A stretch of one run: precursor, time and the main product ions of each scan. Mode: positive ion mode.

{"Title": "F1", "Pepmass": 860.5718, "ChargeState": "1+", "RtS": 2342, "moz": [357.2657, 395.2413, 402.3876, 535.4286, 536.8746, 578.1880, 580.3474, 600.4604, 648.6892, 675.6428, 677.3699, 688.4569, 756.3506, 773.4907, 775.3164, 799.1368, 801.6421, 803.1493, 816.3883, 834.7688, 842.7828, 843.6542], "height": [13, 13, 16, 13, 15, 18, 14, 20, 12, 72, 11, 11, 19, 73, 34, 14, 18, 25, 11, 21, 100, 13]}

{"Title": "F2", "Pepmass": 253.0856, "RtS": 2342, "moz": [95.0844, 98.9831, 108.9250, 109.0995, 116.9664, 123.1157, 126.9355, 132.9612, 138.9901, 150.9535, 150.9715, 151.1099, 168.9815, 169.1004, 192.9994, 195.0328, 196.1668, 211.0256, 229.9199, 235.1615, 235.2004, 239.9148], "height": [7, 7, 81, 13, 53, 4, 11, 25, 4, 17, 6, 4, 100, 4, 19, 35, 9, 6, 35, 6, 6, 9]}

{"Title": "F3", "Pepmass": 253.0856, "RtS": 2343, "moz": [109.1333, 111.1150, 151.0218, 163.2079, 165.1080, 169.0760, 174.9212, 176.9836, 183.2005, 189.1942, 192.9149, 195.0177, 196.0995, 197.0552, 207.1784, 210.9700, 217.1984, 235.0995], "height": [5, 6, 5, 3, 4, 5, 14, 10, 8, 3, 48, 100, 7, 4, 19, 98, 24, 100]}

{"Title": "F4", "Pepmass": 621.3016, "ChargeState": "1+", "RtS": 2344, "moz": [147.1147, 159.0781, 193.0381, 213.1601, 215.1395, 223.0482, 241.1909, 243.1705, 244.9935, 271.2014, 279.1102, 295.1050, 297.1200, 321.0241, 335.1721, 377.0852, 397.0538, 433.1474, 453.1159, 509.1771, 565.2394, 621.3005], "height": [3, 4, 3, 4, 12, 16, 2, 4, 2, 21, 23, 2, 2, 2, 13, 4, 3, 26, 18, 38, 4, 100]}

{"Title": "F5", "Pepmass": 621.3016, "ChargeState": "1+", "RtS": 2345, "moz": [215.1942, 241.1737, 271.1992, 279.0989, 335.1534, 433.1635, 453.1424, 509.2354, 565.2435, 565.9599], "height": [3, 8, 14, 5, 18, 10, 3, 38, 100, 3]}

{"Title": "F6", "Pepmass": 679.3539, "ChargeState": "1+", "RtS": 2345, "moz": [184.0690, 335.3186, 353.2505, 393.0887, 479.4452, 492.7401, 565.3391, 581.3339, 582.4307, 594.2048, 597.3869, 617.8205, 618.7147, 619.6907, 620.6235, 634.6656, 637.4168, 652.0892, 660.5537, 661.5513, 662.4459, 669.8636], "height": [15, 10, 15, 7, 7, 7, 15, 7, 9, 9, 11, 6, 9, 6, 6, 16, 7, 5, 21, 100, 45, 5]}

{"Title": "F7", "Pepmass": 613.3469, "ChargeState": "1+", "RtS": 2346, "moz": [199.1499, 249.0489, 325.2888, 354.8744, 356.0937, 357.0670, 357.9868, 368.4052, 372.2916, 475.1967, 481.3856, 483.7067, 489.3867, 523.4778, 528.3097, 552.3357, 554.4842, 555.2222, 569.2848, 570.5261, 578.0020, 596.3200], "height": [14, 14, 11, 15, 57, 94, 100, 15, 14, 25, 16, 16, 68, 13, 13, 15, 17, 11, 27, 31, 16, 34]}

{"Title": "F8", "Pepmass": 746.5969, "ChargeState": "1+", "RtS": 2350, "moz": [183.9996, 526.8188, 547.4169, 605.6267, 686.7096, 701.8812, 728.5903, 729.6427, 737.8444], "height": [100, 3, 6, 18, 6, 3, 21, 11, 5]}

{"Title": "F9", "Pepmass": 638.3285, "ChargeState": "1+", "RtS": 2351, "moz": [101.8732, 174.9985, 189.1976, 200.2427, 325.7035, 357.0965, 393.0780, 394.0869, 413.2344, 431.1686, 525.1669, 526.1761, 581.2339, 582.2368], "height": [5, 6, 5, 6, 5, 5, 11, 8, 7, 7, 12, 27, 15, 100]}

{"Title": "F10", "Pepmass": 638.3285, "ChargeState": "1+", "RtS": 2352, "moz": [432.2347, 581.3361, 582.2958, 620.2278, 621.3458], "height": [5, 13, 100, 6, 69]}

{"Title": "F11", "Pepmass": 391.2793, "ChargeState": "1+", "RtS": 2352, "moz": [113.0279, 148.9599, 166.9380, 251.0963, 261.0278, 279.0528, 335.1540, 373.3057], "height": [28, 81, 19, 3, 25, 100, 4, 8]}

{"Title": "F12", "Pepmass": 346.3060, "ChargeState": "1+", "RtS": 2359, "moz": [98.0562, 133.1083, 135.1016, 138.1671, 145.0796, 147.1133, 149.0967, 159.0986, 161.1361, 163.1512, 173.1817, 180.1042, 187.2041, 196.1237, 210.1856, 229.2485, 246.2747, 247.2231, 264.2369, 278.3060, 328.2575, 329.1623], "height": [5, 6, 5, 51, 10, 8, 5, 6, 4, 8, 11, 25, 6, 7, 7, 25, 4, 24, 7, 7, 100, 16]}

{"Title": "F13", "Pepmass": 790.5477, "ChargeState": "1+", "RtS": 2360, "moz": [184.0508, 185.0178, 406.2689, 435.2469, 436.2908, 446.0202, 461.2737, 462.2634, 521.2773, 532.7035, 591.3326, 605.6656, 692.0520, 705.2521, 731.5259, 752.3669, 754.3136, 760.9829, 772.5234, 773.6238, 782.2484, 788.1664], "height": [5, 6, 5, 15, 5, 5, 13, 8, 4, 4, 4, 100, 5, 4, 8, 10, 4, 4, 22, 16, 4, 5]}

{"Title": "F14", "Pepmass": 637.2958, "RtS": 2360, "moz": [393.0804, 431.1704, 525.1708, 581.2336, 637.2946], "height": [6, 17, 21, 100, 32]}

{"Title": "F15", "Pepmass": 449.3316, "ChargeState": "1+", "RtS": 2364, "moz": [109.0657, 226.2206, 237.2627, 243.1050, 263.1189, 285.1321, 294.0548, 329.3685, 357.2596, 363.1561, 375.8477, 387.1210, 389.3927, 390.1389, 393.1960, 399.3858, 407.1837, 413.4620, 417.2455, 431.3444, 432.2797, 440.1745], "height": [12, 7, 11, 7, 8, 13, 13, 9, 8, 9, 7, 10, 25, 10, 25, 7, 12, 7, 20, 100, 18, 12]}

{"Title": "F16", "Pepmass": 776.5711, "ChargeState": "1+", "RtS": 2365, "moz": [184.1118, 405.0733, 409.3090, 419.2996, 541.1571, 591.6088, 592.2332, 593.4089, 622.6200, 676.4659, 678.5568, 688.2228, 701.1505, 721.9073, 732.3934, 733.7257, 738.3903, 756.3099, 758.5717, 759.5371, 763.5487], "height": [72, 4, 4, 4, 3, 26, 7, 13, 5, 4, 4, 3, 4, 3, 4, 6, 4, 3, 100, 18, 10]}

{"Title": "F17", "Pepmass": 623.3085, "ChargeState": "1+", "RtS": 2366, "moz": [184.0704, 215.1400, 216.1435, 223.0489, 224.0506, 271.2018, 272.2052, 273.2082, 279.1114, 280.1134, 335.1724, 336.1765, 337.1778, 378.0875, 433.1476, 434.1510, 435.1525, 454.1190, 455.1222, 510.1797, 511.1822, 623.3069], "height": [7, 2, 2, 2, 1, 4, 4, 3, 2, 2, 2, 2, 2, 2, 3, 11, 10, 2, 2, 3, 6, 100]}

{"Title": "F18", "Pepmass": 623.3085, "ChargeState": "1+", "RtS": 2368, "moz": [216.1059, 241.1774, 242.2168, 243.2538, 272.3276, 281.1323, 335.1495, 336.2105, 337.2447, 379.3443, 433.2771, 434.2659, 435.1502, 455.2383, 510.2466, 511.2920, 566.3113, 567.2775, 568.2853, 605.4636], "height": [4, 3, 4, 5, 8, 4, 3, 11, 9, 3, 6, 9, 11, 4, 13, 34, 29, 100, 4, 6]}

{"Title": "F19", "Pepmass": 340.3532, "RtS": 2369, "moz": [135.0408, 157.0822, 184.2065, 228.2088, 247.2898, 265.2197, 266.0028, 268.1802, 280.3324, 281.1767, 282.2042, 284.7187, 295.2125, 295.8652, 304.1460, 305.3251, 318.3472, 322.1625, 323.2609, 325.0961, 330.8505, 340.3486], "height": [2, 1, 1, 1, 1, 2, 1, 1, 1, 2, 1, 2, 2, 1, 1, 7, 1, 11, 19, 1, 1, 100]}

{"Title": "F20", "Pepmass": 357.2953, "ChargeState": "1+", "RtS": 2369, "moz": [115.0373, 128.9515, 227.9223, 267.9639, 287.0020, 296.2919, 316.8533, 317.8591, 326.8487, 340.3518], "height": [50, 3, 14, 37, 8, 3, 100, 4, 25, 3]}

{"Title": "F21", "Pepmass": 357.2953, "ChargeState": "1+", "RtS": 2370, "moz": [113.1526, 115.0478, 133.0814, 227.2081, 245.1436, 311.3792, 312.9677, 315.2270, 321.1363, 329.7136, 331.3531, 339.1611, 340.1974], "height": [10, 45, 28, 13, 100, 5, 7, 3, 7, 4, 5, 34, 9]}

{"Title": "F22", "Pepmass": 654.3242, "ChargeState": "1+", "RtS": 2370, "moz": [117.0085, 184.0707, 185.0735, 186.0742, 245.0895, 283.2577, 301.1515, 302.1554, 323.1731, 353.1830, 354.1850, 383.1901, 384.1956, 401.2048, 402.2092, 418.1582, 447.1625, 448.1660, 549.3242, 567.3287, 598.2669, 654.3297], "height": [4, 7, 3, 4, 2, 3, 9, 7, 3, 9, 10, 4, 3, 2, 4, 3, 21, 35, 4, 7, 5, 100]}

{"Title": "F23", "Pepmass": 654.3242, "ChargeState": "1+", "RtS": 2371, "moz": [353.3303, 354.2199, 369.0923, 370.2609, 384.1612, 401.2172, 447.2604, 448.1930, 448.9874, 538.4653, 549.3939, 565.1934, 567.3860, 591.2337, 594.5004, 595.4097, 598.3970, 610.4772, 617.9341, 619.5709, 636.5631, 637.4781], "height": [5, 7, 5, 6, 4, 5, 57, 100, 4, 3, 4, 4, 8, 4, 3, 4, 20, 5, 3, 3, 10, 30]}

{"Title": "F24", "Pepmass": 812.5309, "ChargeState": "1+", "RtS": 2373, "moz": [183.9682, 207.9987, 485.4504, 531.2789, 550.5111, 594.3737, 605.6377, 627.6296, 645.5533, 672.4803, 714.7423, 725.6207, 736.6147, 752.5353, 753.5638, 756.4921, 768.5477, 769.7771, 776.7345, 794.5647, 795.5660, 805.2389], "height": [10, 79, 7, 10, 9, 21, 100, 64, 8, 8, 85, 94, 11, 16, 21, 22, 17, 8, 9, 54, 21, 8]}

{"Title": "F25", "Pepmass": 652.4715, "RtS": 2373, "moz": [98.0951, 184.0705, 185.0740, 186.0748, 425.3196, 652.4699], "height": [4, 100, 28, 14, 5, 6]}

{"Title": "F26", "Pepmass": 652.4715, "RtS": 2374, "moz": [184.0420, 185.0675, 186.0945, 425.3900, 436.0162, 447.2397, 467.4403, 580.5314, 592.2896, 594.3008, 596.2401, 607.6451, 620.4464, 621.3727, 635.1887], "height": [100, 30, 16, 39, 3, 23, 7, 3, 5, 7, 6, 3, 4, 6, 89]}

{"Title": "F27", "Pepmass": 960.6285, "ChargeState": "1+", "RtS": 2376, "moz": [355.1868, 419.8873, 462.3520, 464.3582, 621.6969, 662.4268, 676.3860, 782.6396, 792.7659, 799.4377, 815.7916, 838.6478, 840.6644, 850.4099, 875.3629, 877.8325, 902.2236, 922.4065, 924.3563, 928.6871, 942.7128, 943.8176], "height": [18, 26, 20, 21, 20, 25, 22, 21, 20, 21, 27, 32, 77, 24, 43, 24, 55, 21, 22, 21, 100, 53]}

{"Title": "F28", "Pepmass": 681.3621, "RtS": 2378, "moz": [283.2951, 331.6567, 512.2641, 521.4924, 522.3298, 535.2068, 583.1970, 584.4748, 596.2017, 604.4859, 611.6243, 621.2686, 627.0821, 634.4395, 639.0867, 642.0513, 645.5714, 651.6530, 655.2348, 663.4140, 664.0677, 674.8367], "height": [16, 22, 23, 16, 16, 16, 43, 16, 25, 18, 18, 66, 38, 18, 15, 14, 20, 13, 28, 100, 40, 18]}

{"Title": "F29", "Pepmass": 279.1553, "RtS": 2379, "moz": [123.1112, 141.1787, 148.9090, 163.1992, 167.0308, 205.0737, 217.1761, 218.9433, 221.2337, 223.2482, 233.2901, 243.1276, 261.2469, 279.1544], "height": [6, 5, 20, 5, 19, 100, 6, 7, 4, 7, 4, 7, 39, 10]}

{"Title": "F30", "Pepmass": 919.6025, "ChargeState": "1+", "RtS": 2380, "moz": [345.2614, 541.8480, 637.4052, 659.4882, 664.2584, 734.8018, 794.9142, 799.5651, 832.5907, 833.3611, 834.4576, 835.5009, 845.5377, 856.6215, 859.3958, 863.5007, 875.4954, 883.5682, 901.4823, 902.2454, 903.7378, 905.9738], "height": [21, 19, 38, 42, 26, 19, 30, 24, 100, 19, 52, 20, 22, 24, 27, 32, 24, 29, 58, 35, 43, 28]}

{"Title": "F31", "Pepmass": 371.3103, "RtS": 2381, "moz": [129.0118, 147.0147, 195.0577, 241.1265, 259.1630, 295.0733, 311.0079, 328.9890, 353.1999, 354.2198, 355.0772, 362.2592], "height": [24, 20, 6, 28, 100, 5, 4, 31, 15, 3, 23, 4]}

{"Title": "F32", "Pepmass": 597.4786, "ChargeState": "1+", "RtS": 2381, "moz": [91.0528, 93.0687, 95.0841, 97.0996, 105.0683, 107.0840, 109.0996, 119.0839, 121.0993, 125.0943, 133.0989, 135.1148, 137.1304, 147.1141, 149.1297, 203.1767, 219.2081, 219.7483, 311.2541, 365.2592, 535.7117, 597.4778], "height": [20, 20, 33, 17, 14, 8, 15, 28, 37, 12, 20, 29, 10, 10, 14, 16, 9, 8, 100, 9, 8, 55]}

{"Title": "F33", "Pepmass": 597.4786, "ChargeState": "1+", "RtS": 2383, "moz": [219.1966, 269.2047, 311.1681, 411.2177, 435.0233, 499.5088, 536.6438, 537.3351, 539.5173, 553.2722, 579.3499, 588.2460], "height": [5, 8, 100, 3, 7, 3, 4, 5, 3, 3, 19, 4]}

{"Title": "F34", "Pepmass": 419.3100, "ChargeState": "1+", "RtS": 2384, "moz": [71.0816, 85.0919, 127.0680, 141.0857, 149.0179, 261.0692, 275.0775, 289.0945, 293.1155, 401.4065], "height": [4, 11, 57, 4, 9, 9, 100, 7, 37, 3]}

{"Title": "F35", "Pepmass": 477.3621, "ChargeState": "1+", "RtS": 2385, "moz": [154.9846, 184.0906, 220.0996, 221.1234, 239.1423, 251.2686, 322.9021, 365.1448, 375.3784, 391.4663, 395.2577, 405.4044, 415.2044, 417.1891, 419.3265, 420.2600, 433.2250, 435.2244, 445.4647, 459.5182, 460.3665, 468.4592], "height": [9, 8, 9, 18, 24, 17, 8, 14, 10, 11, 30, 9, 13, 44, 24, 11, 13, 9, 12, 100, 78, 31]}

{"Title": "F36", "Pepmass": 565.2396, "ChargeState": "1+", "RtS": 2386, "moz": [104.1055, 117.0084, 159.0777, 171.1354, 193.0379, 195.0316, 213.1598, 215.1394, 223.0482, 241.0580, 243.1711, 269.0436, 271.2011, 279.1101, 297.1209, 335.1718, 377.0854, 397.0545, 424.3795, 453.1151, 509.1768, 565.2376], "height": [19, 8, 14, 13, 8, 6, 11, 40, 77, 10, 8, 6, 61, 83, 9, 38, 17, 8, 11, 60, 100, 75]}

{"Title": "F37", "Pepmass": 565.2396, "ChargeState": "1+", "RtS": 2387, "moz": [241.1204, 271.2502, 279.1367, 335.1518, 371.1008, 424.4431, 453.1623, 509.2105, 510.2056, 546.5903, 547.4193, 548.4333], "height": [3, 11, 6, 13, 17, 5, 6, 100, 3, 11, 24, 7]}

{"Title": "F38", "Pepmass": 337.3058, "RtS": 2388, "moz": [91.0530, 93.0687, 95.0843, 97.0635, 97.1000, 107.0840, 109.0997, 111.1153, 119.0838, 121.0995, 123.0788, 123.1151, 125.0947, 133.0992, 135.1149, 137.0940, 137.1306, 147.1148, 149.1304, 161.1305, 163.1458, 337.3051], "height": [4, 9, 59, 7, 35, 12, 39, 13, 10, 19, 6, 20, 4, 14, 15, 8, 7, 10, 9, 6, 5, 100]}

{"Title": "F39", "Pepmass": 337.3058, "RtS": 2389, "moz": [83.0402, 95.0665, 97.1302, 111.0873, 121.1217, 123.1347, 133.1731, 135.1274, 147.1552, 149.1420, 151.1223, 161.1906, 163.1821, 165.1304, 175.1929, 179.2069, 193.0687, 221.2512, 263.2521, 265.2612, 277.2108, 319.2540], "height": [23, 15, 22, 13, 25, 20, 15, 32, 30, 19, 20, 28, 16, 24, 15, 13, 18, 16, 27, 68, 18, 100]}

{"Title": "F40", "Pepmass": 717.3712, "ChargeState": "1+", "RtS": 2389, "moz": [161.0936, 163.1092, 177.0883, 179.1039, 184.0704, 217.1553, 219.1709, 220.0935, 482.1849], "height": [4, 14, 7, 7, 27, 26, 100, 4, 8]}

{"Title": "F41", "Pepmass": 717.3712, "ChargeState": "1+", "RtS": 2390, "moz": [161.1231, 179.1232, 184.0412, 217.1026, 219.1813, 350.9825, 378.4092, 479.1183, 482.2821, 484.2948, 522.2977, 575.5522, 576.6038, 619.7036, 632.1288, 643.8578, 644.4615, 657.2679, 673.6001, 698.8245, 699.7069, 700.4619], "height": [19, 13, 27, 97, 38, 12, 24, 19, 100, 29, 25, 14, 23, 18, 11, 33, 43, 23, 13, 27, 35, 54]}

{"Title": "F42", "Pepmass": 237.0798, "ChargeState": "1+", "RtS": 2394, "moz": [116.9664, 134.9767, 195.0331], "height": [100, 11, 82]}

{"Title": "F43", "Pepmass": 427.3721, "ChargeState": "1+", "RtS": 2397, "moz": [95.0843, 101.0583, 111.0424, 129.0527, 147.0628, 194.9917, 197.0076, 210.9873, 228.9986, 263.0549, 265.0688, 269.2053, 279.0861, 281.0663, 297.0577], "height": [3, 56, 100, 67, 10, 5, 4, 7, 7, 5, 9, 5, 7, 5, 3]}

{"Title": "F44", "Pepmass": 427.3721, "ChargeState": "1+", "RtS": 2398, "moz": [110.9609, 128.9249, 141.1102, 269.1510, 287.1236, 409.3406], "height": [3, 17, 4, 100, 26, 9]}

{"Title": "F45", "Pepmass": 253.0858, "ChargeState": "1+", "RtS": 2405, "moz": [95.0840, 108.9250, 109.0995, 116.9664, 121.0998, 123.0789, 123.1156, 126.9354, 132.9609, 135.1152, 139.1094, 150.9535, 150.9712, 168.9814, 193.0001, 195.0329, 196.1663, 211.0285, 217.1919, 229.9202, 235.2007, 239.9158], "height": [6, 74, 10, 44, 4, 4, 3, 14, 23, 4, 4, 15, 6, 100, 15, 37, 7, 6, 7, 31, 5, 9]}

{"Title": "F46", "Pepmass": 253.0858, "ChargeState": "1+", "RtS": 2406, "moz": [111.0503, 125.0920, 127.0982, 133.0785, 169.0662, 175.0524, 177.0989, 179.1467, 189.2075, 192.9920, 194.9621, 196.9699, 207.1904, 210.9593, 217.1752, 235.1798], "height": [4, 4, 3, 4, 7, 7, 5, 8, 3, 29, 100, 6, 13, 75, 21, 75]}

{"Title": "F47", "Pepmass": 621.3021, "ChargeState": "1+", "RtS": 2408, "moz": [335.1722, 377.1281, 509.2227, 565.2692, 565.9108, 591.3492], "height": [3, 5, 16, 100, 4, 3]}

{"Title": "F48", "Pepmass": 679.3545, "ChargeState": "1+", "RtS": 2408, "moz": [184.0196, 185.0359, 335.3415, 351.0873, 388.1438, 535.6425, 537.2174, 548.4114, 567.4767, 576.5059, 578.8867, 581.6312, 621.6578, 623.3773, 632.3859, 634.7350, 637.5029, 643.7597, 644.4468, 661.6406, 662.5825, 663.5688], "height": [37, 13, 7, 7, 13, 6, 6, 6, 7, 8, 5, 7, 7, 15, 7, 5, 8, 6, 9, 100, 44, 6]}

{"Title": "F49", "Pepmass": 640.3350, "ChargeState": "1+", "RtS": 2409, "moz": [285.2617, 339.2516, 433.1876, 480.8682, 497.0850, 518.4439, 554.9969, 556.0156, 559.4536, 566.6968, 576.7543, 580.4368, 582.2307, 583.4325, 584.3370, 585.0319, 598.1702, 604.3420, 605.0825, 621.7899, 622.5328, 637.0295], "height": [16, 12, 29, 34, 38, 9, 18, 17, 16, 11, 9, 35, 19, 18, 32, 11, 23, 25, 15, 9, 100, 13]}

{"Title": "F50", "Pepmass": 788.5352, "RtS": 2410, "moz": [184.0505, 299.2938, 327.3082, 355.2419, 485.3707, 513.4219, 532.3616, 603.6476, 613.5253, 644.3805, 647.4568, 701.6101, 703.5402, 712.5381, 726.7286, 728.8879, 730.0481, 744.4988, 745.9878, 760.9492, 770.6710, 771.6610], "height": [49, 36, 68, 6, 100, 76, 6, 50, 8, 8, 11, 6, 6, 6, 5, 13, 7, 8, 9, 6, 49, 47]}

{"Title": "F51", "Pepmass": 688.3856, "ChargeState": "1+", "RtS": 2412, "moz": [184.0501, 309.2874, 343.0856, 360.9536, 430.1872, 431.1558, 432.1625, 433.2548, 473.0866, 486.2604, 503.4761, 544.2238, 576.4783, 603.0623, 629.4405, 630.3271, 632.3896, 645.4392, 661.3417, 669.8030, 670.6804, 671.6091], "height": [30, 45, 18, 21, 18, 35, 20, 54, 36, 18, 95, 20, 28, 48, 100, 40, 83, 30, 22, 31, 69, 88]}

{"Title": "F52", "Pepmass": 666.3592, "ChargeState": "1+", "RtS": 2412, "moz": [98.0956, 184.0704, 223.0477, 271.2026, 279.1101, 311.2923, 335.1718, 433.1483, 453.1185, 509.1766, 542.4798, 565.2383, 621.3000], "height": [3, 31, 4, 6, 7, 4, 8, 6, 6, 38, 3, 16, 100]}

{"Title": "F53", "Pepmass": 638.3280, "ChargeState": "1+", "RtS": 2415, "moz": [283.1915, 353.1959, 369.2675, 439.3920, 476.0962, 494.4483, 515.5335, 517.3748, 519.3217, 527.8878, 555.6817, 580.6484, 581.6667, 582.3292, 583.2902, 589.5793, 592.9332, 595.6078, 609.2431, 621.4984, 622.3662, 623.1838], "height": [10, 6, 5, 5, 5, 4, 23, 11, 7, 5, 6, 8, 9, 28, 100, 5, 5, 6, 4, 6, 8, 5]}

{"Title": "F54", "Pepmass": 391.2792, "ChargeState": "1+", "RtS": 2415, "moz": [149.0025, 167.0044, 233.1379, 261.0656, 279.1166, 373.3250, 374.2867], "height": [80, 20, 3, 24, 100, 15, 4]}

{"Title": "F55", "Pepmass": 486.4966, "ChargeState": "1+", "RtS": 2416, "moz": [91.0531, 212.2339, 240.2650, 394.4348, 395.4380, 486.4955], "height": [2, 2, 2, 11, 2, 100]}

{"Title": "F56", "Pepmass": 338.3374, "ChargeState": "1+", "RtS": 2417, "moz": [93.0687, 95.0843, 97.0999, 98.1033, 100.0743, 107.0841, 109.0997, 111.0790, 111.1153, 114.0898, 121.0995, 123.1151, 125.0943, 128.1053, 135.1149, 136.1181, 139.1098, 149.1301, 150.1335, 304.3036, 322.3136, 338.3371], "height": [13, 43, 50, 13, 16, 17, 33, 13, 26, 23, 33, 16, 15, 17, 34, 12, 12, 21, 12, 41, 27, 100]}

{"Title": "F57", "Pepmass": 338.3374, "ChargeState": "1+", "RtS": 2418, "moz": [135.1081, 241.2452, 247.2401, 265.2285, 283.2723, 304.3309, 321.2498, 322.3052], "height": [4, 5, 4, 4, 5, 49, 15, 100]}

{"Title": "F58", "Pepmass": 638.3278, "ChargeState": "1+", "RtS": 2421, "moz": [238.3004, 276.9366, 393.0783, 393.8893, 526.1738, 581.2452, 582.2365], "height": [6, 6, 8, 6, 25, 12, 100]}

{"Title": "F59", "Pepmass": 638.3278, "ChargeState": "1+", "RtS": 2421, "moz": [581.3198, 582.2327, 620.5887, 621.3748], "height": [10, 72, 6, 100]}

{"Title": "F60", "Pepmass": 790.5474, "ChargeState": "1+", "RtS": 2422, "moz": [184.0951, 321.7488, 327.3130, 435.8559, 591.4834, 605.5978, 606.7695, 649.5361, 667.8524, 672.7902, 695.1791, 703.6450, 705.0475, 706.1349, 729.3273, 731.6991, 732.7773, 746.7941, 747.9240, 772.5177, 773.6727, 781.6230], "height": [23, 12, 13, 17, 28, 100, 20, 29, 11, 10, 16, 11, 11, 11, 10, 31, 38, 16, 12, 38, 65, 9]}

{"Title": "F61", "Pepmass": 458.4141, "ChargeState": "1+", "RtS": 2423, "moz": [98.0952, 116.1055, 156.1362, 174.1465, 325.3059, 458.4142], "height": [7, 12, 8, 100, 54, 82]}

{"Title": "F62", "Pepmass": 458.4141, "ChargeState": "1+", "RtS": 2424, "moz": [156.0812, 174.0459, 325.2321, 398.1557, 440.4003, 441.3170], "height": [4, 44, 100, 3, 12, 18]}

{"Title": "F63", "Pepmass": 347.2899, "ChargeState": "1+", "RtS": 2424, "moz": [95.0842, 107.0839, 109.0996, 119.0833, 121.0994, 123.1153, 135.1148, 137.1304, 149.1302, 163.1457, 177.1610, 191.1766, 205.1919, 219.2068, 221.1505, 235.1652, 249.1814, 263.1965, 277.2119, 297.2545, 315.2646, 347.2892], "height": [6, 5, 5, 3, 17, 5, 11, 3, 5, 4, 7, 7, 9, 3, 2, 3, 7, 9, 4, 3, 6, 100]}

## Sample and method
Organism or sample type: Homo sapiens
Instrument: LTQ Orbitrap Velos
Extract: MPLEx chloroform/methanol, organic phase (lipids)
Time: 12 h
Treatment: mock infection
Strain: Calu-3
Method: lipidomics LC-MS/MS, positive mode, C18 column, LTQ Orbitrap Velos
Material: cultured lung cells, lipid extract
Data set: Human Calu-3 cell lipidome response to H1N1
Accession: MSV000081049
